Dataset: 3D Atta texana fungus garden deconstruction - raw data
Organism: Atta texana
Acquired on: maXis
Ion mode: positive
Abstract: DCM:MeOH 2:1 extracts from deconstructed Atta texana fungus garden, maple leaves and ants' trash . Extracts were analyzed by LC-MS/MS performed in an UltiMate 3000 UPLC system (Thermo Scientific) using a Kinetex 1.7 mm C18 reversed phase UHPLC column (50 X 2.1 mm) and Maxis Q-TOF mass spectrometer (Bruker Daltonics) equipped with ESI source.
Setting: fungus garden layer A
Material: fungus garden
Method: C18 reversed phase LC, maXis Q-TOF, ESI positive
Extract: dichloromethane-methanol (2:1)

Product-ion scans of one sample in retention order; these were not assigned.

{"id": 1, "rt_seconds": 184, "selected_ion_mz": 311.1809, "peaks": [[103.051, 6], [105.065, 1], [109.060, 2], [111.077, 1], [120.078, 29], [121.082, 3], [133.095, 1], [135.078, 1], [137.062, 1], [145.100, 1], [151.072, 2], [171.115, 1], [207.134, 3], [277.156, 1], [293.132, 2], [293.166, 2], [295.161, 2], [311.181, 100]]}

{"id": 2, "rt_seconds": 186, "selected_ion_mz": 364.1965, "peaks": [[136.059, 100], [137.045, 10], [137.065, 6], [174.073, 5], [193.119, 5], [195.112, 4], [207.134, 3], [211.126, 3], [305.172, 3], [364.199, 12]]}

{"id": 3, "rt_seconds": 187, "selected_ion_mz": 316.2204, "peaks": [[98.092, 9], [105.068, 14], [125.058, 8], [137.055, 17], [143.116, 100], [144.076, 10], [144.117, 22], [146.116, 71], [147.119, 8], [157.130, 17], [158.115, 25], [159.115, 10], [161.095, 13], [178.086, 16], [185.123, 8], [219.136, 10], [239.122, 9], [256.040, 8]]}

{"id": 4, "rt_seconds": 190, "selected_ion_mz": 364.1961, "peaks": [[105.067, 4], [120.078, 6], [133.098, 4], [136.059, 100], [137.043, 30], [137.065, 8], [173.127, 7], [177.089, 3], [183.110, 4], [193.119, 8], [195.097, 4], [211.130, 9], [267.135, 3], [305.171, 6], [349.160, 4], [364.197, 20]]}

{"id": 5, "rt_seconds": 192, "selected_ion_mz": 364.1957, "peaks": [[120.078, 5], [136.059, 100], [137.043, 24], [138.043, 4], [180.102, 4], [193.120, 5], [211.130, 7], [305.172, 4], [364.196, 12]]}

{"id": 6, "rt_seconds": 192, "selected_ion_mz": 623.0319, "peaks": [[289.942, 7], [291.938, 5], [331.952, 15], [351.958, 8], [373.962, 5], [393.970, 19], [413.976, 13], [415.971, 14], [455.987, 19], [457.980, 6], [475.993, 22], [477.988, 37], [478.987, 4], [540.005, 100], [541.009, 12], [558.016, 33], [559.015, 5], [623.032, 89]]}

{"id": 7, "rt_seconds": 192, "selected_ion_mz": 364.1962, "peaks": [[120.077, 5], [136.059, 100], [137.044, 10], [193.121, 5], [211.130, 6], [305.173, 4], [364.196, 18]]}

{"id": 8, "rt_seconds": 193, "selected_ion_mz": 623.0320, "peaks": [[269.937, 5], [289.942, 7], [291.937, 5], [331.952, 13], [351.959, 9], [373.963, 5], [393.969, 21], [413.975, 13], [415.972, 12], [455.986, 20], [457.982, 6], [475.993, 22], [477.988, 40], [478.987, 5], [540.005, 100], [541.010, 14], [558.016, 34], [623.031, 96]]}

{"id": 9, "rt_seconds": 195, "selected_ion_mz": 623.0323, "peaks": [[287.943, 5], [289.941, 7], [290.064, 6], [291.937, 5], [329.955, 5], [331.951, 11], [351.957, 7], [393.969, 21], [413.976, 14], [415.972, 13], [455.986, 18], [457.983, 6], [475.993, 22], [477.988, 39], [540.006, 100], [541.009, 12], [558.015, 30], [623.032, 93]]}

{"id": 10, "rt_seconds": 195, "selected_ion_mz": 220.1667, "peaks": [[118.062, 20], [119.073, 3], [132.078, 4], [133.084, 6], [134.091, 3], [146.094, 10], [159.119, 3], [160.117, 3], [162.086, 14], [176.104, 19], [176.140, 80], [177.108, 9], [177.144, 8], [190.120, 20], [191.118, 3], [202.153, 6], [220.168, 100]]}

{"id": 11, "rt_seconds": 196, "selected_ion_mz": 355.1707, "peaks": [[123.080, 1], [125.091, 1], [133.063, 1], [137.063, 1], [153.087, 1], [159.115, 1], [166.047, 5], [173.127, 1], [180.062, 2], [193.115, 2], [203.049, 10], [204.098, 1], [213.036, 1], [222.111, 12], [223.115, 3], [353.154, 2], [353.190, 1], [355.171, 100]]}

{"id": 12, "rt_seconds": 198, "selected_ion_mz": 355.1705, "peaks": [[123.078, 2], [137.092, 2], [145.097, 3], [151.074, 2], [166.047, 16], [173.130, 2], [177.091, 2], [180.062, 5], [183.113, 2], [193.118, 2], [203.051, 7], [204.099, 3], [219.026, 2], [222.111, 32], [223.112, 5], [353.154, 5], [353.190, 11], [355.170, 100]]}

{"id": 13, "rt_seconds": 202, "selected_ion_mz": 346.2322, "peaks": [[95.047, 7], [125.094, 7], [135.114, 9], [136.059, 100], [146.113, 5], [147.077, 6], [149.065, 6], [150.093, 5], [152.054, 7], [159.116, 5], [173.129, 14], [177.086, 11], [178.070, 5], [183.104, 5], [190.104, 4], [283.168, 4], [286.163, 9], [330.196, 11]]}

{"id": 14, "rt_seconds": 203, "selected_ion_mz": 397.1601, "peaks": [[166.047, 32], [167.050, 5], [180.063, 17], [208.097, 5], [222.110, 100], [223.114, 11], [395.170, 4], [395.200, 9]]}

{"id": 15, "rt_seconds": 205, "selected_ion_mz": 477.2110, "peaks": [[137.057, 100], [151.072, 51], [163.073, 26], [175.072, 52], [177.052, 12], [177.088, 16], [189.089, 41], [195.100, 43], [201.090, 11], [227.103, 18], [253.083, 15], [253.120, 14], [255.100, 25], [285.111, 21], [287.124, 27], [311.128, 19], [313.141, 14], [367.152, 19]]}

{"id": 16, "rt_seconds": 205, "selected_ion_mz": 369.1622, "peaks": [[109.098, 3], [137.058, 4], [149.092, 4], [154.047, 3], [166.048, 23], [180.062, 7], [201.127, 4], [204.098, 8], [222.109, 100], [223.115, 9], [333.201, 4], [367.143, 3], [367.170, 5], [367.206, 12]]}

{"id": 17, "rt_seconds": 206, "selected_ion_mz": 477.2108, "peaks": [[137.057, 100], [138.061, 12], [151.072, 63], [161.058, 15], [163.074, 13], [175.073, 53], [177.052, 16], [177.089, 17], [189.088, 40], [195.098, 28], [217.082, 14], [227.105, 12], [253.119, 19], [255.100, 27], [285.109, 19], [287.128, 17], [311.126, 11], [367.149, 14]]}

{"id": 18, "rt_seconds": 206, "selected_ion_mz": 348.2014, "peaks": [[121.101, 5], [123.116, 7], [136.059, 100], [137.043, 7], [137.064, 5], [149.127, 5], [173.137, 5], [175.073, 9], [177.093, 5], [249.105, 5], [269.181, 5], [275.126, 5], [286.177, 30], [304.187, 37], [305.192, 8], [330.188, 14], [346.264, 5], [348.200, 41]]}

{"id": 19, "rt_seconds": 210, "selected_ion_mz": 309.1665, "peaks": [[97.062, 15], [105.068, 13], [121.099, 23], [139.068, 10], [145.098, 9], [147.078, 11], [159.110, 11], [161.094, 11], [171.112, 9], [173.016, 9], [175.106, 13], [201.122, 11], [223.125, 10], [247.127, 9], [247.167, 10], [293.173, 12], [307.216, 9], [309.166, 100]]}

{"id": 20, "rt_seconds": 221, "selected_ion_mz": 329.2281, "peaks": [[96.051, 6], [109.060, 9], [109.103, 14], [121.099, 27], [125.091, 9], [131.083, 7], [133.098, 15], [149.088, 7], [163.108, 8], [173.100, 7], [184.166, 41], [195.128, 8], [201.090, 8], [215.103, 7], [269.101, 7], [276.210, 7], [327.213, 9], [329.228, 100]]}

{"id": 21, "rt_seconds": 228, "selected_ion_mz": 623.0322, "peaks": [[287.945, 5], [289.941, 6], [291.937, 5], [331.952, 11], [351.959, 10], [353.955, 5], [393.970, 24], [413.976, 15], [415.971, 14], [455.988, 19], [457.982, 7], [475.993, 23], [477.988, 42], [478.987, 5], [540.005, 100], [541.008, 11], [558.017, 32], [623.031, 93]]}

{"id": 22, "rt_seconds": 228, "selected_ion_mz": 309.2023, "peaks": [[95.084, 2], [107.080, 3], [109.067, 3], [119.083, 5], [121.059, 2], [133.099, 3], [137.092, 3], [147.085, 3], [169.103, 2], [171.007, 3], [173.130, 2], [175.111, 4], [257.187, 2], [265.173, 3], [273.171, 2], [291.191, 4], [293.162, 3], [309.201, 100]]}

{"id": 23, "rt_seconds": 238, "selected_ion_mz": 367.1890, "peaks": [[153.090, 3], [166.047, 38], [180.062, 20], [204.101, 12], [205.100, 4], [222.110, 100], [223.113, 17], [365.191, 10]]}

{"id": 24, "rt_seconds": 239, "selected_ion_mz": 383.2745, "peaks": [[105.066, 7], [121.097, 6], [123.080, 9], [135.117, 9], [145.098, 6], [147.115, 6], [159.079, 5], [161.126, 8], [165.128, 7], [187.114, 6], [197.124, 6], [235.121, 6], [239.134, 5], [345.197, 6], [381.187, 10], [381.222, 11], [381.261, 5], [383.274, 100]]}

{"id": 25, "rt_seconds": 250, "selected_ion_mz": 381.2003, "peaks": [[166.047, 28], [180.064, 13], [204.099, 11], [222.110, 100], [223.114, 11]]}

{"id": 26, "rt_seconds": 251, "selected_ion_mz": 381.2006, "peaks": [[166.047, 40], [180.063, 20], [181.067, 3], [204.100, 7], [222.110, 100], [223.114, 12], [379.242, 5]]}

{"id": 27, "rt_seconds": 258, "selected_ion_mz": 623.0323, "peaks": [[289.942, 8], [331.952, 14], [351.959, 9], [353.953, 5], [393.969, 23], [395.965, 5], [413.976, 16], [415.971, 16], [455.984, 23], [457.979, 8], [475.992, 23], [477.988, 41], [478.987, 6], [540.005, 100], [541.007, 12], [558.015, 32], [559.018, 6], [623.029, 89]]}

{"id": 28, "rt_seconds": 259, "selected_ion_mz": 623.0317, "peaks": [[269.936, 5], [289.941, 8], [331.951, 12], [351.960, 10], [353.955, 5], [373.964, 5], [393.969, 24], [413.977, 15], [415.971, 18], [455.988, 21], [457.982, 9], [475.994, 23], [477.989, 43], [478.989, 6], [540.005, 100], [541.009, 12], [558.017, 32], [623.032, 95]]}

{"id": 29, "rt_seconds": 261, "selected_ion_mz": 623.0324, "peaks": [[269.935, 4], [287.947, 4], [289.942, 6], [331.952, 12], [351.958, 8], [353.953, 4], [393.970, 23], [395.965, 4], [413.976, 15], [415.971, 13], [455.986, 20], [457.984, 6], [475.992, 21], [477.989, 34], [540.006, 100], [541.010, 12], [558.018, 31], [623.032, 89]]}

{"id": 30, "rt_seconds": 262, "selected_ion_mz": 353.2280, "peaks": [[95.084, 5], [113.058, 4], [133.094, 4], [144.090, 5], [145.102, 4], [147.114, 5], [149.099, 7], [164.070, 6], [165.125, 4], [203.107, 4], [209.115, 4], [211.066, 3], [229.063, 6], [237.087, 4], [257.063, 7], [319.184, 6], [351.213, 17], [353.229, 100]]}

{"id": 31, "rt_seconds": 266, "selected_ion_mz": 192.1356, "peaks": [[109.061, 15], [119.047, 100], [120.052, 5], [192.136, 17]]}

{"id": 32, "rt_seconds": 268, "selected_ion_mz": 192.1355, "peaks": [[109.064, 24], [110.065, 3], [116.060, 3], [119.046, 100], [119.083, 4], [120.051, 15], [135.042, 9], [165.036, 3], [192.137, 11]]}

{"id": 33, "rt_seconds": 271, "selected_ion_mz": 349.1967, "peaks": [[105.064, 8], [107.083, 13], [109.100, 8], [110.103, 10], [120.088, 8], [121.100, 11], [132.083, 8], [173.131, 9], [180.103, 7], [199.150, 7], [223.085, 10], [237.170, 10], [242.193, 7], [246.156, 8], [257.190, 8], [307.154, 8], [308.217, 9], [349.196, 100]]}

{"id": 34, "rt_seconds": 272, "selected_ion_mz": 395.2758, "peaks": [[107.084, 11], [119.079, 7], [133.096, 12], [147.114, 19], [157.094, 8], [165.051, 7], [213.087, 9], [213.162, 8], [217.150, 8], [236.128, 7], [239.141, 7], [263.178, 7], [297.127, 6], [317.242, 8], [377.269, 7], [379.255, 8], [393.253, 8], [395.276, 100]]}

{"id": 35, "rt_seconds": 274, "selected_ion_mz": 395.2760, "peaks": [[107.084, 8], [132.082, 5], [135.075, 5], [139.078, 5], [143.079, 6], [147.112, 6], [161.130, 6], [173.094, 5], [185.126, 7], [197.136, 8], [205.123, 6], [235.136, 5], [281.144, 8], [316.983, 5], [378.255, 8], [393.216, 17], [393.283, 8], [395.273, 100]]}

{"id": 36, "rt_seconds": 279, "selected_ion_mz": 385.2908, "peaks": [[118.072, 8], [119.076, 8], [131.087, 10], [133.016, 8], [133.099, 9], [135.110, 6], [145.092, 8], [151.113, 7], [209.125, 6], [243.078, 8], [285.154, 6], [286.193, 14], [287.193, 8], [287.232, 10], [367.270, 7], [383.203, 6], [383.277, 24], [385.291, 100]]}

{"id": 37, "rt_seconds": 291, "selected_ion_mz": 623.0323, "peaks": [[269.937, 5], [289.942, 6], [329.956, 5], [331.952, 12], [351.958, 9], [353.952, 5], [393.969, 24], [395.965, 5], [413.975, 16], [415.971, 14], [455.986, 21], [457.979, 6], [475.993, 22], [477.988, 39], [540.006, 100], [541.007, 10], [558.016, 31], [623.032, 92]]}

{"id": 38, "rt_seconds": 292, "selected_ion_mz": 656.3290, "peaks": [[97.026, 9], [143.107, 9], [160.058, 19], [162.997, 7], [193.121, 14], [245.044, 9], [270.167, 37], [288.182, 100], [289.183, 13], [290.194, 8], [309.165, 12], [317.201, 7], [333.204, 15], [347.179, 7], [383.224, 7], [456.226, 13], [523.325, 8], [656.327, 36]]}

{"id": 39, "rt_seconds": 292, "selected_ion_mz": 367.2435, "peaks": [[115.068, 3], [121.064, 3], [149.090, 3], [151.111, 3], [153.054, 4], [157.029, 4], [167.111, 7], [171.115, 4], [176.108, 3], [191.105, 3], [195.097, 4], [197.136, 4], [198.123, 4], [210.090, 11], [270.149, 4], [365.228, 9], [365.267, 6], [367.245, 100]]}

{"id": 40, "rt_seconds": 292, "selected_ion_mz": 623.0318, "peaks": [[269.935, 5], [287.943, 6], [289.943, 6], [290.927, 4], [331.951, 12], [351.957, 9], [353.957, 5], [393.969, 18], [413.975, 14], [415.973, 15], [455.987, 20], [457.984, 5], [475.992, 21], [477.988, 40], [540.005, 94], [541.010, 11], [558.016, 35], [623.033, 100]]}

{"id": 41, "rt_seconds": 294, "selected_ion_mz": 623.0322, "peaks": [[287.944, 5], [289.940, 7], [331.952, 12], [351.959, 8], [373.963, 5], [393.970, 24], [395.964, 5], [413.976, 17], [415.971, 14], [455.987, 21], [457.982, 8], [475.992, 23], [477.988, 38], [478.985, 5], [540.005, 100], [541.007, 10], [558.017, 34], [623.031, 91]]}

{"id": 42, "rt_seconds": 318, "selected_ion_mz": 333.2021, "peaks": [[95.046, 10], [95.082, 14], [97.097, 13], [107.081, 10], [121.100, 13], [144.091, 16], [151.068, 11], [173.130, 10], [193.100, 10], [207.070, 16], [215.063, 18], [215.137, 10], [257.122, 14], [265.033, 10], [269.096, 13], [277.089, 12], [331.182, 20], [333.200, 100]]}

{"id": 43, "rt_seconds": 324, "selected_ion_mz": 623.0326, "peaks": [[289.940, 6], [291.934, 6], [331.952, 11], [351.959, 10], [353.952, 6], [393.970, 22], [395.963, 5], [413.976, 16], [415.969, 15], [455.987, 20], [457.983, 7], [475.991, 23], [477.987, 37], [478.985, 5], [540.004, 100], [541.007, 11], [558.016, 35], [623.031, 92]]}

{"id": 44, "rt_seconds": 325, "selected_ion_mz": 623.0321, "peaks": [[289.942, 5], [291.938, 5], [329.959, 5], [331.951, 11], [333.948, 4], [351.959, 8], [353.953, 5], [393.970, 25], [413.975, 15], [415.970, 14], [455.986, 18], [457.983, 6], [475.992, 21], [477.989, 39], [540.006, 100], [541.009, 11], [558.018, 34], [623.031, 95]]}

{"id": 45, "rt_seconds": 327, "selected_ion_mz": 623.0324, "peaks": [[287.945, 4], [289.942, 6], [290.925, 5], [331.953, 12], [351.958, 7], [393.969, 19], [413.977, 11], [415.971, 15], [455.986, 21], [457.981, 6], [475.992, 22], [477.989, 37], [478.987, 5], [540.007, 100], [541.006, 14], [558.017, 34], [559.021, 4], [623.033, 95]]}

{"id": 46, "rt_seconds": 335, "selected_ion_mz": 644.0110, "peaks": [[195.096, 4], [331.187, 17], [333.200, 16], [334.208, 3], [335.217, 100], [336.222, 14], [337.102, 11], [338.110, 5]]}

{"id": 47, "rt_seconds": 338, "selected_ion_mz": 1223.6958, "peaks": [[137.093, 25], [155.104, 28], [173.115, 51], [191.177, 35], [245.152, 25], [265.088, 17], [309.204, 23], [327.213, 30], [389.320, 32], [407.329, 100], [408.332, 31], [425.340, 42], [435.327, 32], [453.335, 62], [454.340, 18], [589.424, 19], [607.438, 23], [779.545, 18]]}

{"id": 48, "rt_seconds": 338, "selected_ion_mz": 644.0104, "peaks": [[114.097, 5], [135.074, 5], [147.073, 5], [168.080, 4], [175.105, 5], [193.100, 5], [193.122, 4], [201.164, 5], [219.136, 4], [317.173, 4], [317.207, 5], [331.187, 9], [333.201, 100], [334.206, 22], [335.213, 12], [455.247, 4], [517.227, 4], [644.011, 6]]}

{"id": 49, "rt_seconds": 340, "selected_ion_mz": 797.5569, "peaks": [[109.099, 100], [113.093, 94], [137.093, 74], [155.103, 45], [173.115, 43], [185.130, 36], [187.144, 28], [189.162, 26], [191.176, 75], [199.146, 82], [203.175, 34], [217.156, 33], [245.151, 61], [407.330, 91], [408.332, 38], [425.341, 49], [435.325, 30], [453.334, 35]]}

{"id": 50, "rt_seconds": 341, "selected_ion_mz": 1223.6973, "peaks": [[113.093, 33], [137.094, 31], [155.103, 73], [173.115, 100], [191.178, 56], [229.067, 27], [265.090, 36], [295.102, 46], [309.204, 49], [327.214, 63], [389.316, 61], [407.331, 89], [408.332, 43], [425.338, 72], [435.325, 60], [453.335, 81], [589.422, 33], [607.437, 44]]}

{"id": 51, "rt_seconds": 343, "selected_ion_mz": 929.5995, "peaks": [[109.098, 37], [113.092, 29], [137.093, 40], [155.103, 36], [173.116, 30], [183.114, 16], [191.177, 100], [192.181, 17], [199.146, 41], [201.164, 15], [203.177, 28], [245.151, 30], [389.320, 21], [407.330, 40], [435.325, 20], [453.337, 21], [539.367, 34], [540.374, 14]]}

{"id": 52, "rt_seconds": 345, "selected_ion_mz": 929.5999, "peaks": [[109.099, 16], [137.095, 24], [138.100, 12], [155.104, 22], [184.072, 20], [189.163, 15], [191.181, 34], [199.147, 11], [201.160, 14], [217.154, 11], [319.219, 12], [339.188, 100], [340.189, 13], [407.333, 15], [409.351, 15], [435.332, 11], [539.378, 14], [927.499, 19]]}

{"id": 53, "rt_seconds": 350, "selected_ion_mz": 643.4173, "peaks": [[331.187, 11], [333.202, 100], [334.206, 24], [335.212, 4]]}

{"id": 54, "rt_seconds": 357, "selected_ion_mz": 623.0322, "peaks": [[289.941, 8], [331.952, 11], [333.201, 7], [333.947, 5], [351.957, 9], [373.964, 5], [393.970, 26], [395.963, 5], [413.976, 15], [415.971, 14], [455.987, 20], [457.980, 7], [475.993, 24], [477.988, 40], [540.006, 96], [541.007, 10], [558.016, 36], [623.032, 100]]}

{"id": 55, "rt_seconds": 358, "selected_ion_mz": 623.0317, "peaks": [[269.936, 5], [287.946, 5], [289.941, 4], [331.952, 12], [351.958, 8], [353.954, 5], [393.969, 18], [413.976, 14], [415.973, 11], [455.986, 23], [457.983, 6], [475.993, 19], [477.988, 42], [540.005, 100], [541.011, 11], [558.015, 30], [559.020, 5], [623.032, 100]]}

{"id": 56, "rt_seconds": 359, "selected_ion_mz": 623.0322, "peaks": [[289.942, 7], [290.928, 5], [331.951, 12], [333.947, 5], [351.958, 8], [353.953, 5], [393.969, 20], [395.966, 6], [413.975, 17], [415.972, 15], [455.986, 24], [457.981, 6], [475.993, 24], [477.988, 40], [540.004, 100], [541.008, 14], [558.015, 32], [623.032, 92]]}

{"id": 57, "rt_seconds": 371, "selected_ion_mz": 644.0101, "peaks": [[147.116, 6], [207.101, 6], [317.206, 27], [347.213, 6], [347.258, 18], [349.140, 6], [349.233, 100], [350.147, 9], [350.231, 11], [351.182, 6], [366.166, 7], [367.155, 10], [369.191, 8], [519.197, 8], [624.256, 6], [641.294, 25], [641.408, 7], [642.294, 17]]}

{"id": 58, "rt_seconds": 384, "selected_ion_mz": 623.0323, "peaks": [[289.942, 8], [290.926, 5], [331.952, 12], [351.957, 8], [353.956, 5], [373.965, 5], [393.970, 25], [413.974, 14], [415.972, 15], [455.988, 19], [457.984, 6], [475.993, 23], [477.988, 39], [540.006, 100], [541.007, 12], [558.017, 34], [607.254, 12], [623.032, 92]]}

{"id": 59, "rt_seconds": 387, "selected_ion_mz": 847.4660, "peaks": [[153.087, 3], [155.074, 2], [184.072, 5], [227.123, 2], [245.140, 2], [313.269, 6], [317.205, 3], [319.224, 4], [347.092, 2], [553.357, 2], [591.229, 10], [592.234, 2], [622.846, 2], [659.367, 3], [660.362, 2], [685.415, 2], [845.514, 5], [847.467, 100]]}

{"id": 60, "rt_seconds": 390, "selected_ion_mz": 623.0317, "peaks": [[269.936, 5], [289.938, 5], [291.935, 4], [331.951, 8], [351.957, 8], [393.969, 23], [413.976, 16], [415.971, 13], [455.984, 15], [457.983, 6], [475.992, 16], [477.988, 37], [478.991, 5], [483.364, 5], [540.006, 100], [541.008, 12], [558.015, 29], [623.031, 99]]}

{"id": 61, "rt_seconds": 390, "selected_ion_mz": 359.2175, "peaks": [[102.048, 5], [111.117, 11], [125.093, 5], [133.097, 7], [145.060, 5], [145.101, 7], [148.118, 5], [151.143, 6], [157.101, 7], [173.097, 5], [206.114, 5], [215.178, 6], [283.275, 6], [288.935, 7], [322.301, 5], [331.228, 6], [357.273, 5], [359.214, 100]]}

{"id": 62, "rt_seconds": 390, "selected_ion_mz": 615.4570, "peaks": [[123.077, 4], [135.082, 4], [145.101, 6], [157.096, 9], [173.126, 6], [182.106, 4], [183.110, 5], [185.091, 4], [195.114, 4], [209.116, 5], [211.146, 4], [239.141, 4], [257.154, 4], [313.183, 4], [319.222, 100], [320.225, 21], [359.218, 5], [613.369, 5]]}

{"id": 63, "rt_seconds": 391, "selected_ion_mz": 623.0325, "peaks": [[289.941, 6], [291.937, 5], [329.957, 5], [331.952, 13], [351.958, 10], [353.956, 5], [393.971, 20], [395.965, 6], [413.977, 13], [415.969, 11], [455.986, 21], [457.982, 6], [475.994, 21], [477.989, 40], [540.006, 100], [541.007, 11], [558.016, 33], [623.032, 90]]}

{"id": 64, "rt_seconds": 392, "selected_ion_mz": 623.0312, "peaks": [[287.947, 4], [289.940, 6], [331.951, 10], [351.959, 8], [373.964, 5], [393.969, 24], [413.974, 16], [415.973, 13], [455.987, 16], [457.982, 6], [475.994, 25], [477.988, 39], [478.989, 6], [540.004, 100], [541.008, 11], [558.016, 32], [559.019, 5], [623.032, 88]]}

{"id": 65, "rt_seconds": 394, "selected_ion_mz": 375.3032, "peaks": [[157.098, 29], [183.116, 15], [195.113, 39], [196.122, 13], [197.130, 27], [207.114, 20], [208.122, 28], [209.131, 37], [211.142, 26], [221.129, 18], [223.145, 50], [234.140, 26], [235.145, 49], [236.147, 21], [249.162, 85], [250.168, 100], [251.177, 54], [375.302, 78]]}

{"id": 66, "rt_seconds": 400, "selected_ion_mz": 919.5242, "peaks": [[221.146, 4], [311.201, 5], [313.281, 4], [345.267, 5], [375.238, 5], [465.288, 5], [467.314, 17], [473.326, 4], [474.285, 4], [474.325, 4], [475.309, 5], [475.335, 5], [481.334, 4], [487.295, 4], [555.364, 4], [917.458, 4], [917.507, 4], [919.523, 100]]}

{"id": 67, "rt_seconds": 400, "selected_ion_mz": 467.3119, "peaks": [[95.082, 10], [149.134, 4], [153.038, 3], [155.083, 4], [161.054, 4], [165.053, 3], [173.132, 3], [189.164, 4], [191.140, 4], [193.121, 4], [227.176, 3], [241.155, 3], [265.210, 3], [282.166, 3], [355.137, 3], [375.004, 3], [465.299, 4], [467.310, 100]]}

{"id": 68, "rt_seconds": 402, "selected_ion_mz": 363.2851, "peaks": [[95.078, 5], [105.064, 10], [118.074, 4], [121.098, 4], [137.094, 6], [157.097, 9], [159.072, 5], [159.120, 11], [165.088, 6], [169.097, 9], [181.099, 5], [223.145, 5], [225.154, 5], [235.131, 5], [280.116, 6], [281.125, 4], [294.991, 5], [363.283, 100]]}

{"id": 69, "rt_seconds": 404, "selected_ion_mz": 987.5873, "peaks": [[163.111, 10], [184.072, 11], [200.108, 8], [219.072, 8], [219.214, 7], [220.083, 8], [257.185, 8], [259.147, 7], [269.180, 11], [319.149, 8], [339.287, 8], [347.221, 15], [501.352, 9], [509.317, 13], [551.350, 8], [984.566, 12], [985.550, 14], [987.593, 100]]}

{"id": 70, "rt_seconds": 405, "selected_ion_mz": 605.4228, "peaks": [[95.082, 4], [120.089, 3], [125.085, 3], [135.115, 3], [136.057, 5], [159.119, 3], [169.111, 3], [200.158, 3], [233.134, 3], [275.194, 5], [307.158, 4], [319.230, 3], [335.255, 3], [337.229, 4], [369.130, 3], [549.249, 4], [603.418, 3], [605.423, 100]]}

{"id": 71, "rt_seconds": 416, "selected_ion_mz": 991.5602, "peaks": [[97.065, 3], [109.062, 3], [149.134, 3], [184.062, 2], [290.148, 3], [301.182, 3], [367.180, 3], [511.327, 4], [525.330, 3], [527.368, 4], [529.336, 3], [529.387, 3], [586.336, 3], [681.344, 5], [713.334, 4], [987.576, 4], [988.592, 4], [991.561, 100]]}

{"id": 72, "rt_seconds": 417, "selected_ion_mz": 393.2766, "peaks": [[105.067, 54], [117.068, 22], [119.082, 58], [121.099, 30], [131.082, 46], [133.098, 44], [142.074, 20], [143.082, 44], [145.098, 100], [156.089, 23], [157.098, 64], [159.114, 44], [169.099, 31], [171.115, 31], [173.129, 42], [181.098, 21], [183.115, 32], [197.131, 24]]}

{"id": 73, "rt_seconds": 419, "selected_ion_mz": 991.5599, "peaks": [[121.097, 5], [157.097, 7], [162.112, 5], [165.124, 5], [187.107, 6], [310.277, 6], [339.290, 6], [367.291, 6], [497.315, 6], [520.318, 6], [531.327, 6], [681.347, 12], [682.328, 7], [713.334, 13], [987.607, 9], [988.607, 5], [989.581, 8], [991.561, 100]]}

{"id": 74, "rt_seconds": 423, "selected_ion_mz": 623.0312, "peaks": [[289.941, 5], [291.938, 4], [331.952, 11], [351.958, 7], [353.954, 6], [393.970, 20], [413.976, 12], [415.972, 14], [455.985, 17], [457.981, 7], [475.992, 23], [477.989, 33], [478.991, 5], [540.006, 100], [541.012, 13], [558.016, 29], [559.018, 5], [623.033, 100]]}
